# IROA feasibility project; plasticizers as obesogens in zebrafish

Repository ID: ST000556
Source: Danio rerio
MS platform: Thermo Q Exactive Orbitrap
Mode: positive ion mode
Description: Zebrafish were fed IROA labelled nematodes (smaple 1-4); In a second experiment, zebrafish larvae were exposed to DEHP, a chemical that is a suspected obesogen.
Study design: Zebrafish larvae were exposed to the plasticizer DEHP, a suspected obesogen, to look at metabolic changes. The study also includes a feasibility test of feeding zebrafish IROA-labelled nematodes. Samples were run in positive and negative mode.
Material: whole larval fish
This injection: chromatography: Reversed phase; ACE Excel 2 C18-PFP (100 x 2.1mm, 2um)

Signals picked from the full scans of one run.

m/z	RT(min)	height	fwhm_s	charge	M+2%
194.065	1.14	1.0e5	2	-	-
107.000	1.14	9.2e4	2	-	-
158.029	1.14	8.8e4	2	-	-
116.977	1.14	7.9e4	3	-	-
137.515	1.14	7.5e4	2	-	-
106.517	1.14	7.2e4	3	-	-
109.521	1.14	6.2e4	2	-	-
149.045	1.14	5.8e4	3	-	-
118.508	1.14	5.4e4	2	-	-
325.042	1.14	5.4e4	2	-	-
151.084	1.14	5.4e4	1	-	-
118.025	1.14	5.1e4	3	-	-
129.102	1.15	3.7e5	2	1	-
131.034	1.15	1.8e5	2	-	-
146.520	1.15	1.5e5	2	-	-
178.946	1.15	1.2e5	3	-	-
180.984	1.15	1.2e5	3	-	-
88.506	1.15	6.8e4	3	-	-
219.972	1.15	6.5e4	3	-	-
102.003	1.15	6.2e4	3	-	-
114.055	1.15	5.8e4	73	-	-
113.024	1.15	4.9e4	3	-	-
194.613	1.15	7.1e4	2	-	-
118.123	1.15	5.6e4	4	-	-
138.059	1.15	5.1e4	4	-	-
130.590	1.15	5.0e4	2	-	-
145.097	1.16	1.8e5	2	-	-
121.096	1.16	1.0e5	2	-	-
128.070	1.16	6.9e4	3	-	-
123.103	1.16	6.0e4	2	-	-
244.129	1.16	3.6e5	4	-	-
236.110	1.16	1.4e5	4	1	-
268.112	1.16	7.2e4	2	-	-
173.092	1.16	6.1e4	2	-	-
176.103	1.16	5.7e4	2	-	-
260.171	1.16	4.9e4	2	-	-
145.049	1.16	4.9e4	2	-	-
187.107	1.17	2.2e5	3	1	-
205.118	1.17	2.0e5	3	1	-
260.072	1.17	7.9e4	3	2	-
122.014	1.17	6.5e4	1	-	-
127.039	1.17	5.1e4	13	-	-
159.113	1.17	3.0e5	3	1	-
190.964	1.17	1.3e5	3	-	-
203.114	1.17	1.0e5	3	-	-
170.977	1.17	8.0e4	3	-	-
197.612	1.17	5.3e4	2	2	-
201.006	1.17	5.1e4	2	-	-
142.086	1.17	4.7e4	3	-	-
201.620	1.18	1.1e5	3	-	-
94.515	1.19	2.2e5	3	-	-
128.986	1.19	1.8e5	3	-	-
146.996	1.19	1.7e5	3	-	-
165.007	1.19	1.3e5	3	-	-
115.530	1.19	1.2e5	3	-	-
216.017	1.19	9.9e4	3	-	-
155.028	1.19	9.8e4	2	2	-
110.012	1.19	8.1e4	2	-	-
104.022	1.19	7.2e4	3	-	-
188.987	1.19	6.6e4	4	-	-
92.026	1.19	6.4e4	3	-	-
85.510	1.19	4.6e4	3	-	-
193.001	1.19	3.8e5	3	1	-
188.022	1.19	3.7e5	3	1	-
170.012	1.19	3.5e5	3	1	-
128.023	1.19	3.0e5	3	-	-
130.526	1.19	2.8e5	3	-	-
152.002	1.19	2.2e5	3	1	-
135.003	1.19	2.0e5	3	-	-
110.975	1.19	1.4e5	3	-	-
265.023	1.19	1.0e5	3	-	-
185.985	1.19	9.6e4	3	-	-
219.018	1.19	8.9e4	3	-	-
237.028	1.19	8.9e4	3	-	-
176.029	1.19	7.3e4	3	-	-
119.519	1.19	5.3e4	3	-	-
139.531	1.19	4.6e4	3	-	-
133.061	1.20	7.6e4	3	-	-
112.526	1.20	6.1e4	4	-	-
515.143	1.20	5.3e4	5	2	-
212.102	1.21	1.4e5	2	-	-
219.098	1.21	5.7e4	2	-	-
102.535	1.22	4.7e4	33	-	-
142.041	1.23	3.7e5	3	-	-
141.065	1.23	1.4e5	3	-	-
329.080	1.23	1.2e5	2	1	-
143.039	1.23	6.5e4	15	-	-
142.543	1.23	5.2e4	3	-	-
189.123	1.24	5.7e4	3	-	-
131.081	1.24	4.7e4	12	-	-
130.086	1.25	6.3e4	3	-	-
82.537	1.25	1.9e5	46	-	-
201.039	1.25	8.4e4	7	1	-
189.087	1.26	7.3e4	3	-	-
159.112	1.27	3.6e5	3	1	-
244.129	1.27	3.4e5	3	-	-
273.154	1.27	3.3e5	3	-	-
120.024	1.27	1.8e5	346	-	-
236.110	1.27	1.6e5	3	1	-
147.112	1.27	7.0e4	3	-	-
142.086	1.27	5.6e4	3	-	-
256.129	1.27	7.7e4	3	-	-
265.137	1.28	1.4e5	3	1	-
115.050	1.28	1.3e5	3	-	-
162.998	1.28	3.5e5	92	-	-
164.994	1.28	5.9e4	39	-	-
112.050	1.29	4.8e4	4	-	-
227.086	1.30	3.5e5	3	1	-
233.124	1.31	9.9e4	3	1	-
172.957	1.31	5.2e4	56	-	-
148.019	1.32	7.9e4	56	-	-
162.076	1.32	4.7e4	3	-	-
211.002	1.32	5.5e4	39	-	-
245.112	1.33	5.4e4	3	-	-
114.518	1.34	6.2e4	3	-	-
126.026	1.34	1.0e5	3	-	-
236.110	1.38	1.0e5	4	1	-
256.129	1.38	5.2e4	4	-	-
244.129	1.39	2.2e5	4	-	-
273.154	1.39	2.1e5	4	-	-
265.137	1.39	1.0e5	3	1	-
125.515	1.40	2.3e5	3	-	-
213.018	1.40	7.7e4	3	-	-
232.012	1.40	7.3e4	3	-	-
190.002	1.40	7.3e4	4	-	-
134.520	1.40	6.7e4	3	-	-
146.029	1.40	6.3e4	13	-	-
154.026	1.40	6.1e4	4	-	-
130.050	1.41	1.2e5	3	-	-
137.525	1.41	6.7e4	3	-	-
116.034	1.41	6.1e4	3	-	-
195.029	1.41	6.1e4	2	-	-
116.510	1.41	5.0e4	3	-	-
255.028	1.41	4.7e4	4	-	-
88.039	1.41	1.2e5	5	-	-
144.038	1.42	1.6e5	4	-	-
167.041	1.43	3.7e5	4	2	-
136.062	1.43	1.4e5	4	1	-
107.070	1.43	6.0e4	3	-	-
129.052	1.44	3.0e5	3	1	-
333.074	1.44	2.0e5	4	1	-
291.117	1.44	8.0e4	4	-	-
155.016	1.44	6.6e4	4	-	-
124.097	1.44	4.8e4	3	-	-
246.043	1.44	9.8e4	4	1	-
325.088	1.44	3.7e5	3	1	-
198.062	1.44	6.3e4	3	-	-
153.053	1.45	1.8e5	3	-	-
197.115	1.45	5.0e4	4	-	-
190.013	1.46	2.6e5	5	1	8
150.078	1.46	7.6e4	4	-	-
173.092	1.47	5.1e4	4	1	-
260.072	1.49	7.3e4	4	2	-
122.019	1.50	2.3e5	340	-	-
82.026	1.50	1.1e5	161	-	-
120.077	1.50	5.4e4	134	-	-
130.098	1.54	9.0e4	4	-	-
333.074	1.56	3.1e5	4	1	5
246.043	1.56	1.3e5	4	1	-
266.073	1.56	1.0e5	4	-	-
167.041	1.56	1.7e5	3	2	-
155.016	1.56	9.6e4	4	-	-
142.041	1.57	1.0e5	4	-	-
165.044	1.58	2.5e5	4	2	-
146.092	1.58	1.1e5	3	-	-
82.537	1.59	1.1e5	44	-	-
210.076	1.60	2.7e5	3	1	-
129.055	1.62	1.2e5	3	-	-
257.096	1.62	5.3e4	3	-	-
115.039	1.63	3.0e5	3	1	5
114.531	1.63	6.3e4	3	-	-
324.059	1.63	4.5e4	3	-	-
113.060	1.63	2.9e5	4	1	-
197.012	1.63	5.4e4	3	-	-
125.032	1.67	1.6e5	3	-	-
103.050	1.67	1.4e5	5	-	-
162.076	1.69	5.4e4	3	-	-
89.071	1.70	6.7e4	4	-	-
222.503	1.71	5.6e4	3	2	-
190.143	1.71	3.6e5	4	1	-
223.522	1.71	3.5e5	3	2	-
214.517	1.71	1.9e5	4	-	-
371.036	1.71	6.4e4	4	-	-
79.520	1.73	8.4e4	17	-	-
115.520	1.73	5.5e4	3	-	-
143.539	1.74	6.2e4	3	-	-
134.534	1.74	2.2e5	3	-	-
84.045	1.74	7.1e4	6	-	-
120.536	1.74	5.8e4	3	-	-
111.531	1.74	5.1e4	3	-	-
123.026	1.74	4.8e4	3	-	-
152.031	1.75	2.5e5	3	-	-
109.029	1.75	7.7e4	3	-	-
155.031	1.75	6.4e4	3	-	-
100.023	1.75	5.6e4	3	-	-
331.159	1.75	3.2e5	3	1	-
323.143	1.75	1.5e5	3	1	-
270.998	1.77	1.3e5	3	1	-
252.988	1.77	9.5e4	3	-	-
170.032	1.77	9.1e4	4	-	-
191.017	1.77	6.2e4	3	-	-
185.030	1.77	2.0e5	3	1	-
364.065	1.78	1.8e5	4	1	-
381.142	1.79	5.3e4	4	-	-
89.035	1.81	1.5e5	360	-	-
361.183	1.82	5.3e4	3	-	-
128.009	1.82	6.6e4	4	-	-
149.525	1.82	5.2e4	4	-	-
149.024	1.82	9.6e4	5	-	-
137.015	1.82	7.2e4	3	-	-
176.998	1.82	6.4e4	4	-	-
194.524	1.82	6.3e4	3	-	-
116.024	1.83	2.0e5	4	-	-
150.520	1.83	7.7e4	3	-	-
126.514	1.83	6.9e4	4	-	-
136.039	1.83	4.8e4	4	-	-
125.018	1.83	3.6e5	4	-	-
293.999	1.83	2.9e5	4	-	-
317.051	1.83	1.5e5	2	-	-
133.032	1.83	1.3e5	4	-	-
255.011	1.83	1.2e5	4	-	-
419.083	1.83	1.2e5	2	-	-
215.078	1.83	1.1e5	4	-	-
243.018	1.83	9.6e4	4	-	-
278.027	1.83	8.6e4	3	-	-
72.007	1.83	8.2e4	3	-	-
226.014	1.83	8.2e4	2	1	-
151.042	1.83	6.5e4	3	-	-
146.020	1.83	6.4e4	3	-	-
237.000	1.83	6.1e4	3	-	-
247.998	1.83	5.7e4	4	-	-
217.526	1.83	5.4e4	2	-	-
157.026	1.83	5.0e4	3	-	-
297.971	1.83	4.9e4	4	-	-
180.040	1.83	4.9e4	3	-	-
283.007	1.84	2.9e5	4	-	-
121.072	1.84	1.3e5	20	-	-
435.047	1.84	1.3e5	3	-	-
237.010	1.84	1.2e5	3	-	-
140.534	1.84	5.7e4	4	-	-
236.110	1.84	3.8e5	6	1	-
353.143	1.84	1.5e5	2	-	-
345.125	1.84	7.2e4	2	1	-
233.092	1.85	9.1e4	4	1	-
243.126	1.85	7.5e4	6	-	-
128.107	1.85	5.4e4	5	-	-
168.065	1.86	1.7e5	4	1	-
160.061	1.87	7.4e4	4	-	-
147.076	1.90	5.3e4	5	-	-
175.107	1.93	9.2e4	3	1	-
148.019	1.93	7.8e4	263	-	-
252.076	1.93	1.0e5	4	2	-
79.520	1.95	8.7e4	15	-	-
138.043	1.96	2.6e5	4	-	-
117.519	1.96	4.7e4	4	-	-
183.051	1.96	1.5e5	4	1	-
273.083	1.96	8.2e4	3	-	-
276.107	1.96	5.2e4	4	-	-
182.104	1.97	3.5e5	4	1	-
175.002	1.97	2.8e5	7	1	8
126.524	1.97	1.1e5	4	-	-
220.998	1.97	8.2e4	3	-	-
118.026	2.01	6.9e4	3	-	-
116.053	2.02	3.6e5	8	-	-
117.055	2.06	8.8e4	4	-	-
244.129	2.15	1.7e5	5	-	-
236.110	2.15	8.1e4	5	1	-
79.520	2.17	7.6e4	1	-	-
112.050	2.18	1.9e5	4	1	-
228.097	2.18	5.8e4	4	-	-
250.080	2.19	8.8e4	4	-	-
196.046	2.19	5.1e4	4	-	-
133.099	2.20	1.3e5	4	-	-
154.083	2.20	2.4e5	4	1	-
232.128	2.22	2.0e5	4	-	-
122.027	2.22	1.6e5	3	-	-
110.519	2.22	1.7e5	3	-	-
79.520	2.22	8.9e4	16	-	-
117.518	2.22	7.2e4	3	-	-
179.004	2.22	6.2e4	3	-	-
119.525	2.23	2.6e5	4	-	-
101.023	2.23	1.8e5	3	1	-
131.033	2.23	1.2e5	3	-	-
224.110	2.23	9.4e4	4	1	-
123.048	2.23	5.7e4	3	-	-
145.029	2.23	1.5e5	3	-	-
299.119	2.23	5.0e4	4	-	-
182.067	2.28	6.0e4	4	-	-
198.076	2.28	2.6e5	4	1	-
83.022	2.32	3.6e5	38	-	-
157.973	2.39	9.3e4	305	-	-
299.099	2.39	1.2e5	4	-	-
332.075	2.44	5.0e4	4	-	-
79.520	2.47	8.7e4	3	-	-
244.128	2.48	5.5e4	6	-	-
95.153	2.49	9.7e4	4	-	-
164.147	2.49	9.1e4	4	-	-
260.072	2.50	1.9e5	4	2	-
140.152	2.50	1.4e5	4	-	-
126.990	2.50	1.1e5	277	-	-
79.520	2.50	1.1e5	1	-	-
129.979	2.50	7.5e4	364	-	-
274.103	2.50	1.1e5	4	-	-
246.043	2.50	1.1e5	4	1	-
90.055	2.51	1.8e5	89	-	-
139.128	2.51	1.4e5	4	-	-
140.961	2.51	4.8e4	241	-	-
154.083	2.51	3.8e5	3	-	-
160.104	2.51	2.5e5	3	-	-
143.958	2.51	1.0e5	277	-	-
348.068	2.51	8.5e4	4	-	-
216.054	2.51	6.7e4	3	-	-
133.099	2.52	1.8e5	4	-	-
90.110	2.52	6.8e4	4	-	-
110.009	2.52	2.0e5	263	1	-
144.992	2.52	9.5e4	332	-	-
145.954	2.52	5.3e4	55	-	-
136.115	2.52	5.0e4	3	-	-
140.126	2.52	1.5e5	4	-	-
139.119	2.52	1.3e5	4	-	-
169.976	2.52	7.3e4	280	-	-
134.106	2.53	1.8e5	4	-	-
125.071	2.53	4.9e4	5	-	-
100.039	2.54	9.1e4	197	-	-
132.144	2.56	8.8e4	2	-	-
138.167	2.56	6.6e4	2	-	-
166.073	2.56	6.4e4	4	-	-
104.523	2.57	6.1e4	1	-	-
102.535	2.57	5.9e4	4	-	-
79.022	2.59	4.5e4	1	-	-
247.128	2.68	7.0e4	4	-	-
142.123	2.71	1.2e5	5	-	-
175.107	2.71	7.2e4	5	-	-
329.029	2.73	5.2e4	4	-	-
267.058	2.74	2.3e5	4	-	-
171.534	2.74	3.4e5	4	2	-
183.042	2.74	6.3e4	4	2	-
133.049	2.74	4.6e4	4	-	-
88.076	2.81	9.7e4	5	-	-
121.040	2.87	3.1e5	4	1	-
161.032	2.87	5.1e4	4	-	-
88.076	2.89	9.9e4	3	-	-
160.133	2.97	2.2e5	5	1	-
88.076	2.99	1.0e5	79	-	-
187.986	3.00	1.1e5	300	-	-
201.039	3.09	7.2e4	5	-	-
153.052	3.13	1.2e5	6	1	-
181.035	3.14	5.5e4	4	-	-
240.109	3.14	1.1e5	5	-	-
113.060	3.14	1.1e5	7	-	-
127.989	3.14	5.5e4	303	-	-
238.092	3.15	2.4e5	5	-	-
239.101	3.15	2.4e5	5	-	-
165.064	3.15	7.2e4	5	-	-
164.056	3.15	6.5e4	4	-	-
304.066	3.18	7.6e4	5	1	-
209.015	3.19	7.8e4	5	2	-
201.028	3.19	3.6e5	5	2	-
344.057	3.19	2.1e5	5	1	-
180.515	3.20	5.5e4	5	-	-
364.065	3.29	4.7e4	5	1	-
125.069	3.37	4.9e4	5	-	-
204.063	3.38	2.6e5	4	1	-
210.083	3.38	1.8e5	4	1	-
119.049	3.38	7.3e4	5	-	-
147.044	3.38	6.8e4	5	-	-
266.032	3.38	6.6e4	5	-	-
123.044	3.38	1.9e5	6	1	-
187.098	3.38	1.5e5	5	-	-
129.064	3.38	1.0e5	5	-	-
272.053	3.38	5.1e4	5	-	-
153.064	3.38	5.0e4	5	-	-
79.520	3.42	9.1e4	49	-	-
113.023	3.43	5.8e4	6	-	-
102.535	3.43	5.3e4	7	-	-
260.574	3.44	1.0e5	6	2	-
140.982	3.46	7.7e4	280	-	-
166.073	3.48	7.2e4	5	-	-
148.026	3.54	2.7e5	5	-	-
182.067	3.54	1.1e5	5	1	-
139.021	3.55	5.6e4	4	-	-
159.535	3.55	1.3e5	5	2	-
90.976	3.55	1.1e5	10	-	-
226.057	3.55	8.6e4	5	-	-
181.060	3.56	2.3e5	5	-	-
202.033	3.56	1.8e5	5	-	-
130.017	3.56	6.9e4	272	-	-
169.047	3.59	1.5e5	5	1	-
101.059	3.60	1.1e5	6	1	-
147.065	3.60	1.1e5	5	-	-
122.528	3.60	6.1e4	5	-	-
164.092	3.60	5.2e4	5	-	-
131.534	3.61	5.1e4	5	-	-
90.976	3.63	1.1e5	3	-	-
224.110	3.76	5.2e4	5	1	-
232.128	3.78	1.0e5	5	-	-
113.038	3.78	1.0e5	5	-	-
90.976	3.79	1.1e5	19	-	-
317.080	3.80	2.7e5	5	1	4
159.545	3.81	7.1e4	6	-	-
